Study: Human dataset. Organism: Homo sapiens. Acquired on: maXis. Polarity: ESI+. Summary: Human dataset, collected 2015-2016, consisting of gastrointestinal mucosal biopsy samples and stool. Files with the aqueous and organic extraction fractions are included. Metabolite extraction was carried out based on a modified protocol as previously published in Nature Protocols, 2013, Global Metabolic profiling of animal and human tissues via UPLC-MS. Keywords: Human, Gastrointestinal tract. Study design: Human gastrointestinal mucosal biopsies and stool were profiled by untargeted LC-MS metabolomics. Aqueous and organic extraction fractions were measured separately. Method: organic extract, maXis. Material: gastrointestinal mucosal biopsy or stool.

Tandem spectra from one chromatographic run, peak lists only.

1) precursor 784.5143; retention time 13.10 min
115.0708 / 9
137.0583 / 6
148.0033 / 45
149.8340 / 6
173.1501 / 6
293.1837 / 8
320.8651 / 6
337.2248 / 9
376.2699 / 8
377.2469 / 22
378.2502 / 8
406.9199 / 7
410.7589 / 6
453.7997 / 8
486.2614 / 9
502.2588 / 100
503.2629 / 21
504.2638 / 18
505.3712 / 7
511.2311 / 11
600.7278 / 8
601.4011 / 7
620.4391 / 11
723.4579 / 7
730.8317 / 9
744.5017 / 8
765.1919 / 7
782.3256 / 7

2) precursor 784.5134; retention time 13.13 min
137.1072 / 9
148.0033 / 56
149.9996 / 8
176.1352 / 8
184.0753 / 12
188.0742 / 7
319.2094 / 8
376.2582 / 9
429.2997 / 7
464.2849 / 7
481.2817 / 14
486.2680 / 18
487.2581 / 10
502.2594 / 100
503.2614 / 16
504.2640 / 12
537.0958 / 7
570.3566 / 10
599.9034 / 7
620.4162 / 16
660.5090 / 10
731.1973 / 9
736.0110 / 8
760.8651 / 10
781.5443 / 12
782.4899 / 10
782.5327 / 9
784.5069 / 18

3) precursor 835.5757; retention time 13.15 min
147.1009 / 8
157.1213 / 8
173.1605 / 8
175.1302 / 10
193.9270 / 9
206.1341 / 7
235.1698 / 9
371.2399 / 9
447.2855 / 7
469.3143 / 6
482.8022 / 6
545.3834 / 14
579.3845 / 7
586.4142 / 10
614.7493 / 7
621.4338 / 6
734.2571 / 9
735.3036 / 8
778.2612 / 13
779.5284 / 7
779.8364 / 11
780.5090 / 8
809.5162 / 7
815.2170 / 8
825.7347 / 8
833.0482 / 6
833.2206 / 7
835.5720 / 100

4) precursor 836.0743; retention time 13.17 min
157.1225 / 16
175.1275 / 6
177.1153 / 6
206.1445 / 6
208.1381 / 6
299.0669 / 8
371.2492 / 6
431.6612 / 6
446.9359 / 7
546.6945 / 6
630.7205 / 6
697.4052 / 6
717.1328 / 7
735.7349 / 9
780.1878 / 14
781.0396 / 8
802.1147 / 8
815.4835 / 9
816.2225 / 6
818.5212 / 6
828.3497 / 9
828.7909 / 6
832.3240 / 6
833.2233 / 8
833.5704 / 6
833.9095 / 7
834.1049 / 7
836.0757 / 100

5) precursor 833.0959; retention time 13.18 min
139.0740 / 18
157.1220 / 100
173.1525 / 17
177.1269 / 22
206.1432 / 34
215.1593 / 19
233.1758 / 28
273.2038 / 15
331.2102 / 18
351.9045 / 16
360.2150 / 22
442.8682 / 20
498.3218 / 21
562.3613 / 15
643.4091 / 15
644.1816 / 17
663.4350 / 21
663.4885 / 17
717.3246 / 19
720.1525 / 22
774.6005 / 17
775.1946 / 16
779.8644 / 28
780.2050 / 31
797.5725 / 17
815.0460 / 19
829.5531 / 22
829.6047 / 17

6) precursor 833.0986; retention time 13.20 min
101.0950 / 48
107.9678 / 56
157.1239 / 100
177.1201 / 83
186.1225 / 53
206.1401 / 57
215.1669 / 50
233.1728 / 75
264.1796 / 45
272.1346 / 44
284.8206 / 46
357.2831 / 48
369.8049 / 46
371.2572 / 51
380.2609 / 55
429.2729 / 46
446.2766 / 53
487.3307 / 44
633.9398 / 46
662.4432 / 57
679.4896 / 46
693.9754 / 57
762.5797 / 55
779.6620 / 46
779.8519 / 63
780.5311 / 43
812.3624 / 45
828.8843 / 43

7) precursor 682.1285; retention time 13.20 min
104.0825 / 13
137.1120 / 24
175.1295 / 13
188.1099 / 13
197.0857 / 11
213.0425 / 12
224.0363 / 14
313.2796 / 12
351.2224 / 11
371.2354 / 11
373.2343 / 14
389.2452 / 13
431.2811 / 18
433.2721 / 13
437.7910 / 15
443.8623 / 12
460.7881 / 11
481.0858 / 14
535.3452 / 12
575.8793 / 11
621.4172 / 13
634.4209 / 13
665.4397 / 12
678.2842 / 20
679.4600 / 24
679.5071 / 19
680.4785 / 12
682.1277 / 100

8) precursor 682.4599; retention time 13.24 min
107.9659 / 9
188.9162 / 10
190.9014 / 17
213.1154 / 11
214.1597 / 11
264.1831 / 9
285.2476 / 11
298.1806 / 9
300.9397 / 10
313.2187 / 10
343.2347 / 9
365.1699 / 9
400.2637 / 10
406.0900 / 10
408.2586 / 10
410.2578 / 15
433.2793 / 11
440.0012 / 15
525.3818 / 10
525.8792 / 10
563.3799 / 10
585.3607 / 9
605.4025 / 12
605.9057 / 10
607.4124 / 10
611.9611 / 9
613.3354 / 14
682.4655 / 100

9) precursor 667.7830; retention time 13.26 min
157.1051 / 10
197.1131 / 9
200.9568 / 9
244.1698 / 12
284.8096 / 16
291.2148 / 13
311.2094 / 9
313.1786 / 11
313.2047 / 11
331.2076 / 8
409.7623 / 8
410.2700 / 8
429.2775 / 8
436.3001 / 10
438.7896 / 26
505.3333 / 9
554.3641 / 8
554.8507 / 11
621.4179 / 16
662.4374 / 8
662.9498 / 8
664.1886 / 13
664.6778 / 13
667.7832 / 100

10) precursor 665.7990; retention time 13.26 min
115.0833 / 61
163.1504 / 51
186.1221 / 42
195.1440 / 42
215.1473 / 56
284.8123 / 61
380.2491 / 39
382.2571 / 39
384.0293 / 40
389.2516 / 100
415.2635 / 39
432.2647 / 41
444.2888 / 44
447.2902 / 69
467.7995 / 56
473.1292 / 42
505.3548 / 39
516.3410 / 67
554.8677 / 93
583.3979 / 39
591.0925 / 44
622.4133 / 40
662.4383 / 78
662.4974 / 41
663.4406 / 67
663.4482 / 71
663.6828 / 39
663.9321 / 74

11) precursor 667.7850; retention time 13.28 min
117.0909 / 22
155.0848 / 10
175.1326 / 13
225.1838 / 7
244.1615 / 7
255.1600 / 9
321.9988 / 8
339.1416 / 7
369.7958 / 7
379.2263 / 8
380.2434 / 7
390.2411 / 10
408.2539 / 10
409.2665 / 13
430.2641 / 8
447.2998 / 9
448.3036 / 11
459.1176 / 7
467.8073 / 8
496.3340 / 7
505.3325 / 14
525.3444 / 10
582.9095 / 9
603.3091 / 9
620.4034 / 7
655.1426 / 9
664.1951 / 8
667.7873 / 100

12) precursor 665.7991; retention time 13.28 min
132.0782 / 31
312.3372 / 40
322.2346 / 44
331.2097 / 38
351.2258 / 89
380.2435 / 44
389.2499 / 79
390.2530 / 38
409.2707 / 44
437.2757 / 41
438.7835 / 43
447.2973 / 59
461.2907 / 33
467.3013 / 45
475.9773 / 32
483.8117 / 31
496.3260 / 66
500.3089 / 37
505.3280 / 94
525.3535 / 32
526.8811 / 40
545.3821 / 34
554.3611 / 38
563.3682 / 33
621.4182 / 56
662.4321 / 73
663.4406 / 100
663.9543 / 43

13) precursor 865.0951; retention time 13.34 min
149.0483 / 6
157.1211 / 15
159.1416 / 7
173.1581 / 6
177.1194 / 7
199.0043 / 6
216.1650 / 9
235.1571 / 7
256.9611 / 6
285.8729 / 6
327.8079 / 8
343.8394 / 6
353.2310 / 6
361.8646 / 11
369.7896 / 9
410.2673 / 9
528.3564 / 7
570.3669 / 6
669.4659 / 10
694.5944 / 7
765.7322 / 8
797.1473 / 8
814.2242 / 6
829.6868 / 6
847.6921 / 7
862.2283 / 6
863.5439 / 9
865.0962 / 100

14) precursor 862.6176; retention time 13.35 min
101.0951 / 14
115.0750 / 18
157.1237 / 100
177.1210 / 22
190.9015 / 23
206.1368 / 25
215.1637 / 20
223.1109 / 14
227.9527 / 16
273.1830 / 14
295.1999 / 19
352.7196 / 14
369.7935 / 14
370.7585 / 15
429.2877 / 15
553.6840 / 14
669.9857 / 14
714.5040 / 14
737.5103 / 16
780.5293 / 20
781.1855 / 19
785.5401 / 16
791.5605 / 14
802.2125 / 20
819.7991 / 16
838.5500 / 15
840.4068 / 14
859.1807 / 15

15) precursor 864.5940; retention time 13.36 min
97.0654 / 12
129.0739 / 11
157.1252 / 14
175.1299 / 12
190.9077 / 7
235.1686 / 10
236.1187 / 6
349.2621 / 6
353.1410 / 8
429.2816 / 7
437.3691 / 6
445.5355 / 8
476.2859 / 8
523.3242 / 8
541.3233 / 6
578.9094 / 6
636.6817 / 6
641.4109 / 7
668.7889 / 7
674.4417 / 8
750.8342 / 8
797.0547 / 8
814.2045 / 7
843.5709 / 7
862.4946 / 8
862.5765 / 11
862.8972 / 7
864.5908 / 100

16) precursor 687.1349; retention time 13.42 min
99.0821 / 14
186.1264 / 13
188.9103 / 11
190.9002 / 26
191.0664 / 12
191.9019 / 13
192.9472 / 11
215.1447 / 21
226.0363 / 11
267.1766 / 11
313.2086 / 12
340.8819 / 11
380.2512 / 19
404.7426 / 12
409.2568 / 16
438.3694 / 11
438.8070 / 15
445.3053 / 11
466.2936 / 11
486.2455 / 13
505.3297 / 13
561.3539 / 15
621.4073 / 12
667.4680 / 12
679.4431 / 16
680.4725 / 11
684.4081 / 11
687.1351 / 100

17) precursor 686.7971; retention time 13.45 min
117.0879 / 8
173.1499 / 8
175.1321 / 12
190.8976 / 16
273.1879 / 10
351.2233 / 10
367.2392 / 8
371.2585 / 9
389.2624 / 8
409.2613 / 10
409.7669 / 11
425.2744 / 8
429.2812 / 8
438.2816 / 7
439.2342 / 10
447.2892 / 7
467.7941 / 10
487.8113 / 8
505.3326 / 11
525.8411 / 8
545.3671 / 9
612.9053 / 10
621.4171 / 14
637.9913 / 8
641.4312 / 9
679.4529 / 12
685.1342 / 8
686.7934 / 100

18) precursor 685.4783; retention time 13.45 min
137.1066 / 64
175.1322 / 50
181.9477 / 51
190.9010 / 68
191.8983 / 49
273.1865 / 48
291.2193 / 79
371.2415 / 52
387.2489 / 53
394.2317 / 50
409.7661 / 55
438.2827 / 90
447.2916 / 73
467.2202 / 66
467.2997 / 50
467.8054 / 80
493.8828 / 54
505.3353 / 49
528.6860 / 62
612.8876 / 59
637.8154 / 51
641.4617 / 54
649.5798 / 61
670.4484 / 53
679.4495 / 100
681.3922 / 49
682.7938 / 79
683.0936 / 51

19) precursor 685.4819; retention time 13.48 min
107.9674 / 36
175.1380 / 40
190.8993 / 45
204.1148 / 35
208.9109 / 40
244.1651 / 35
331.2091 / 40
342.7171 / 50
380.2416 / 100
381.2459 / 33
389.2531 / 60
389.4265 / 35
400.7553 / 33
409.7700 / 39
438.2861 / 74
439.3023 / 46
448.2911 / 38
479.8147 / 35
505.3614 / 38
533.3513 / 36
554.3712 / 55
576.3884 / 41
582.4004 / 34
583.3854 / 38
583.8933 / 35
584.9102 / 38
681.9825 / 47
685.4730 / 45

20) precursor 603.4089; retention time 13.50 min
117.0907 / 11
132.9860 / 11
158.1489 / 16
162.1002 / 11
164.9250 / 12
175.1331 / 13
177.1246 / 13
184.8865 / 12
194.0545 / 11
208.8886 / 12
209.1303 / 14
218.0976 / 13
267.1249 / 12
267.1932 / 10
284.8138 / 12
290.9323 / 13
309.8496 / 11
334.7189 / 10
371.2376 / 11
388.2348 / 10
475.9877 / 10
518.3478 / 11
582.0278 / 11
601.1136 / 12
603.4055 / 100

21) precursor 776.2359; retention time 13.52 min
149.0462 / 9
157.1321 / 8
223.0642 / 39
225.0413 / 14
227.0434 / 7
267.0008 / 9
275.8840 / 8
281.0537 / 32
285.0116 / 29
286.0116 / 12
299.0617 / 27
300.0680 / 13
341.0168 / 12
342.0188 / 12
343.0234 / 7
355.0707 / 100
356.0723 / 22
357.0672 / 10
359.0308 / 23
360.0290 / 11
361.0303 / 14
371.1041 / 28
372.1057 / 12
416.0444 / 8
429.0866 / 26
430.0887 / 11
431.0901 / 8
446.1240 / 12

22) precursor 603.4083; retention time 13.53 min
99.0842 / 11
114.9707 / 8
157.1251 / 19
177.0136 / 8
235.1574 / 10
240.1800 / 9
256.2664 / 8
268.9956 / 8
313.2033 / 10
341.2173 / 11
353.2361 / 10
420.7911 / 12
434.1431 / 15
445.1679 / 9
445.2813 / 11
449.3010 / 10
536.3641 / 11
575.4503 / 14
585.1730 / 9
589.4015 / 23
589.7217 / 10
601.4791 / 9
603.4056 / 100

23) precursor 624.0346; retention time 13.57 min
393.9712 / 4
477.9881 / 6
540.0074 / 13
558.0175 / 5
622.0309 / 100

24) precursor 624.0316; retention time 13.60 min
477.9878 / 5
540.0036 / 12
558.0150 / 5
622.0279 / 100

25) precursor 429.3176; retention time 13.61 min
145.1040 / 9
164.0771 / 8
165.0830 / 10
175.1194 / 8
184.8859 / 10
188.9099 / 10
190.9093 / 9
210.9588 / 7
260.9442 / 13
290.2529 / 8
326.2484 / 10
329.0981 / 7
345.2383 / 7
347.1157 / 7
411.4519 / 10
426.4085 / 7
427.3378 / 24
429.3147 / 100

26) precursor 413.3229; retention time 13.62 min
107.9646 / 18
123.0833 / 7
124.0434 / 12
150.0993 / 8
161.0170 / 8
184.8955 / 13
190.9010 / 8
194.9758 / 10
231.0634 / 7
343.2112 / 8
345.2272 / 8
413.3212 / 100

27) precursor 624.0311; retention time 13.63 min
475.9910 / 4
477.9881 / 7
540.0042 / 13
558.0135 / 4
622.0283 / 100

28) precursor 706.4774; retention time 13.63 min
117.0927 / 17
144.0750 / 14
166.1331 / 13
173.1210 / 12
271.1793 / 11
274.8293 / 10
302.2034 / 22
351.1915 / 12
351.2267 / 19
409.7681 / 12
410.2620 / 13
448.2889 / 13
467.3042 / 15
467.8068 / 25
525.3668 / 14
536.4402 / 11
554.3710 / 13
563.3719 / 12
604.7037 / 11
635.4443 / 15
649.7698 / 12
667.9453 / 12
686.7927 / 10
690.4443 / 10
701.2274 / 11
703.7238 / 12
704.2015 / 13
706.4795 / 100

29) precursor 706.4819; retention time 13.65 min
117.0900 / 11
233.1786 / 7
284.8210 / 11
300.0876 / 7
313.1999 / 7
313.2145 / 7
351.2266 / 11
439.2461 / 7
447.2920 / 8
467.8132 / 8
487.3287 / 7
494.8156 / 9
505.3307 / 13
506.3437 / 10
516.3615 / 9
524.8474 / 7
525.3595 / 7
582.0432 / 7
613.3899 / 7
649.1539 / 9
660.4136 / 11
660.9497 / 7
703.4753 / 8
703.6856 / 7
703.9641 / 7
704.8135 / 7
704.9720 / 6
706.4808 / 100

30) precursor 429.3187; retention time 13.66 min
136.0841 / 11
166.0980 / 10
190.9028 / 5
195.0906 / 9
259.1290 / 11
340.1300 / 10
341.2137 / 9
343.2128 / 10
345.9059 / 11
371.1845 / 13
385.3039 / 16
387.2400 / 9
408.0215 / 9
427.2662 / 9
427.3029 / 10
427.3382 / 65
429.3186 / 100

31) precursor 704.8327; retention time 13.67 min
115.0774 / 54
117.0913 / 53
157.1003 / 89
184.8940 / 70
215.1679 / 95
268.1607 / 64
342.2141 / 55
355.0737 / 82
371.1533 / 66
380.2461 / 64
380.7429 / 78
408.2387 / 53
409.7639 / 54
410.2764 / 54
426.7440 / 56
438.2888 / 86
438.7852 / 65
447.2976 / 83
487.3234 / 58
505.3413 / 100
522.3392 / 72
525.6649 / 59
583.4050 / 74
612.4111 / 58
621.4220 / 96
634.4422 / 89
679.4501 / 64
689.2189 / 72

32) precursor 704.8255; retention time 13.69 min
115.0816 / 51
157.1034 / 80
158.9609 / 51
186.1226 / 61
216.9253 / 59
226.9622 / 45
231.9788 / 60
233.1720 / 60
351.2412 / 65
371.7519 / 52
372.9654 / 46
380.2472 / 69
400.2513 / 49
409.7778 / 56
418.7887 / 54
437.3124 / 57
438.2863 / 81
447.2949 / 100
496.3277 / 48
503.3293 / 53
505.3328 / 52
519.3273 / 46
525.3350 / 69
552.9726 / 54
621.4206 / 66
689.4272 / 64
702.1471 / 61
702.4717 / 46

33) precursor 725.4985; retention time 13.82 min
115.0754 / 19
117.0864 / 17
168.1073 / 22
191.9071 / 18
215.7853 / 22
291.2197 / 20
351.7343 / 22
380.7431 / 24
388.2357 / 19
404.7401 / 18
458.8006 / 20
496.8346 / 32
505.3373 / 28
514.0079 / 20
525.8478 / 22
567.3776 / 23
628.5309 / 18
672.4724 / 20
680.4718 / 22
695.7240 / 18
699.2561 / 20
706.4846 / 19
712.5917 / 32
712.8676 / 24
720.2091 / 25
723.4922 / 22
723.9902 / 20
725.4924 / 100

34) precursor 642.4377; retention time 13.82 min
99.0783 / 16
157.1223 / 17
173.1009 / 11
177.1171 / 15
225.0478 / 11
233.0687 / 11
235.1790 / 15
251.9742 / 12
295.1849 / 13
353.2326 / 13
389.2559 / 13
411.0546 / 12
429.3053 / 13
459.2994 / 9
516.3483 / 10
518.8386 / 10
545.3649 / 13
574.3771 / 10
585.5154 / 11
599.3840 / 10
623.4393 / 10
640.4440 / 17
642.4347 / 100

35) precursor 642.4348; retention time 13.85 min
158.1259 / 11
206.1368 / 23
235.1626 / 10
295.1868 / 20
299.8692 / 10
345.2347 / 11
372.2573 / 17
373.2717 / 9
420.9608 / 10
462.8012 / 9
471.9310 / 14
495.3316 / 10
536.8690 / 13
539.3389 / 10
623.5681 / 14
626.5784 / 9
640.4006 / 11
640.4484 / 17
640.9342 / 16
642.4368 / 100

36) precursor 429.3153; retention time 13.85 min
107.9634 / 8
125.1075 / 9
134.0781 / 6
159.0683 / 11
163.0031 / 11
175.9501 / 9
178.9059 / 7
184.8941 / 7
190.9039 / 7
245.8502 / 8
260.0706 / 7
286.9937 / 8
292.9242 / 8
295.0808 / 6
323.0714 / 8
343.2297 / 6
389.6624 / 6
391.1174 / 6
427.3333 / 33
429.3165 / 100

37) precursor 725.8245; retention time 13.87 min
148.9359 / 7
157.1237 / 7
273.1988 / 6
282.8311 / 7
284.8245 / 6
289.1281 / 7
302.7015 / 6
350.8891 / 7
357.2252 / 7
380.7475 / 7
387.2026 / 6
409.2729 / 7
409.7739 / 6
443.2612 / 6
448.2978 / 12
488.3310 / 6
525.3479 / 8
525.8856 / 8
547.3405 / 7
554.3847 / 6
578.5162 / 8
582.4001 / 10
626.5577 / 6
642.4238 / 6
707.4432 / 7
723.0627 / 6
724.2563 / 8
725.8243 / 100

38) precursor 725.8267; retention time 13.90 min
115.0768 / 9
157.1060 / 7
215.1675 / 7
254.1508 / 8
288.0597 / 7
302.7084 / 6
331.1770 / 7
331.2060 / 6
343.2367 / 7
380.2434 / 8
380.7447 / 17
389.2482 / 10
409.7699 / 7
418.9864 / 7
468.3058 / 8
496.8293 / 8
505.3195 / 8
525.3486 / 7
532.6757 / 7
554.3610 / 8
629.7352 / 7
679.4560 / 8
705.4650 / 9
720.1993 / 8
723.8394 / 9
725.8237 / 100

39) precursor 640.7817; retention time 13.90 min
115.0753 / 80
117.0903 / 70
157.1190 / 70
158.1207 / 73
177.1213 / 74
177.1610 / 92
184.8913 / 61
190.9026 / 70
233.1797 / 61
235.1653 / 72
269.0072 / 86
329.2006 / 72
333.7135 / 64
411.2861 / 64
429.2697 / 100
449.7839 / 62
589.2161 / 66
628.4257 / 74
628.5770 / 66
628.7417 / 65
636.9273 / 69
638.9681 / 68

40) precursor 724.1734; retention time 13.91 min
117.0903 / 85
135.0800 / 44
170.0342 / 57
186.1245 / 53
191.9004 / 48
229.0137 / 54
298.9322 / 55
313.1934 / 100
381.2513 / 52
389.2503 / 68
409.2678 / 87
439.3063 / 51
454.0782 / 44
466.2948 / 49
467.8060 / 45
505.3393 / 64
506.3409 / 57
554.3648 / 73
559.1367 / 49
638.9933 / 50
641.9196 / 52
685.4429 / 45
691.9557 / 61
699.9519 / 45
701.4533 / 51
720.1594 / 46
722.5162 / 48

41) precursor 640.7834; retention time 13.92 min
180.0152 / 60
215.1738 / 87
232.9219 / 65
244.1620 / 59
255.1676 / 60
296.9781 / 59
351.8224 / 64
407.0640 / 77
420.2796 / 63
561.4274 / 100
566.6028 / 60
583.7566 / 91
637.4963 / 95
637.9034 / 60

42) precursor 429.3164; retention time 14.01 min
107.9630 / 6
123.9411 / 5
128.0424 / 8
144.0530 / 7
187.0484 / 7
191.1095 / 9
191.9082 / 9
200.9534 / 5
230.1379 / 6
233.0515 / 8
343.2212 / 9
345.2325 / 5
427.2971 / 23
427.3398 / 21
427.7032 / 8
429.3195 / 100

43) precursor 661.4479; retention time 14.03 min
155.0406 / 9
155.1770 / 8
158.9625 / 12
179.0207 / 7
215.1600 / 7
230.0909 / 7
233.2047 / 7
233.9073 / 8
327.9661 / 8
329.1963 / 8
356.9217 / 7
372.1659 / 8
376.3317 / 8
429.2751 / 8
642.0930 / 11
644.3896 / 9
646.1995 / 9
659.4326 / 11
659.7780 / 9
661.4514 / 100

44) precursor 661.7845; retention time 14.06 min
115.0734 / 9
151.0503 / 10
157.1217 / 19
235.1550 / 10
242.9086 / 9
264.1838 / 10
315.0043 / 9
371.6533 / 10
389.2565 / 8
400.2552 / 8
427.2755 / 8
429.2876 / 8
497.8495 / 10
507.3416 / 11
639.2548 / 9
642.0974 / 9
642.1453 / 8
642.7770 / 11
647.4224 / 8
656.1511 / 14
659.6073 / 13
661.7836 / 100

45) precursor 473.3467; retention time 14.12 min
120.9932 / 12
144.9876 / 8
185.8980 / 12
189.0727 / 10
193.9918 / 8
207.1042 / 10
262.1402 / 7
283.2620 / 7
337.8041 / 8
339.0050 / 9
345.2260 / 7
346.2473 / 7
373.2089 / 8
376.1405 / 10
428.2140 / 7
471.3627 / 40
473.3476 / 100

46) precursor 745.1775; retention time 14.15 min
107.9640 / 10
117.0956 / 10
158.9638 / 9
175.1329 / 15
177.1224 / 9
206.1455 / 12
215.0230 / 9
339.8258 / 9
339.8882 / 9
342.2147 / 16
350.7237 / 10
380.2619 / 11
429.2881 / 10
438.2891 / 9
438.7905 / 16
447.3074 / 22
454.9679 / 9
468.3174 / 9
487.3452 / 8
496.8354 / 13
545.3796 / 10
546.7018 / 11
568.6822 / 8
613.1343 / 11
702.8448 / 11
719.4995 / 10
741.0383 / 12
745.1744 / 100

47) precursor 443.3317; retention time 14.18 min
107.9664 / 10
133.0206 / 7
134.9997 / 6
159.9386 / 8
170.0221 / 6
184.8956 / 8
191.1412 / 6
242.8460 / 6
270.0901 / 7
271.2525 / 10
341.1915 / 6
343.1647 / 6
401.0007 / 7
408.3091 / 5
440.1850 / 7
441.0832 / 7
441.3177 / 17
443.3349 / 100

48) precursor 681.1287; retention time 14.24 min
106.9670 / 12
157.1225 / 17
177.1157 / 8
190.9068 / 9
190.9698 / 11
231.1908 / 8
243.1757 / 11
259.0513 / 8
343.8719 / 10
371.2369 / 9
380.2408 / 8
447.1423 / 9
460.2920 / 11
469.3343 / 11
478.8222 / 9
482.9989 / 8
496.2495 / 8
573.3832 / 9
669.7475 / 18
677.4760 / 11
679.4598 / 18
681.1282 / 100

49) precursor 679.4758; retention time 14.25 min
99.0779 / 46
157.1237 / 94
175.1381 / 45
204.0611 / 41
217.0170 / 40
238.9594 / 53
256.9192 / 44
279.0158 / 37
305.1343 / 39
372.2654 / 35
429.2771 / 44
477.2122 / 44
487.3300 / 35
519.0043 / 35
619.0991 / 40
623.4843 / 41
661.8290 / 44
662.1106 / 39
667.1155 / 35
669.0833 / 57
671.3348 / 57
677.4728 / 100
679.4784 / 39

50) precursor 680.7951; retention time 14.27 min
107.9510 / 9
107.9655 / 10
158.1285 / 8
206.1482 / 10
231.0182 / 7
235.1627 / 7
306.9481 / 7
309.1452 / 7
355.2013 / 8
395.0555 / 7
410.2582 / 8
497.0609 / 10
553.7342 / 7
583.3958 / 7
657.4175 / 7
677.4821 / 8
677.9874 / 14
678.4330 / 10
678.4847 / 9
680.7947 / 100

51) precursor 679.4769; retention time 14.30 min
147.0018 / 34
157.1226 / 100
202.9395 / 42
206.1437 / 45
233.1708 / 36
235.1621 / 42
261.1759 / 48
293.2018 / 47
345.2384 / 34
391.2581 / 43
428.2976 / 38
495.7791 / 35
530.9644 / 35
640.9626 / 50
641.4162 / 33
668.0585 / 33
669.7313 / 32
675.2381 / 35
677.4730 / 88
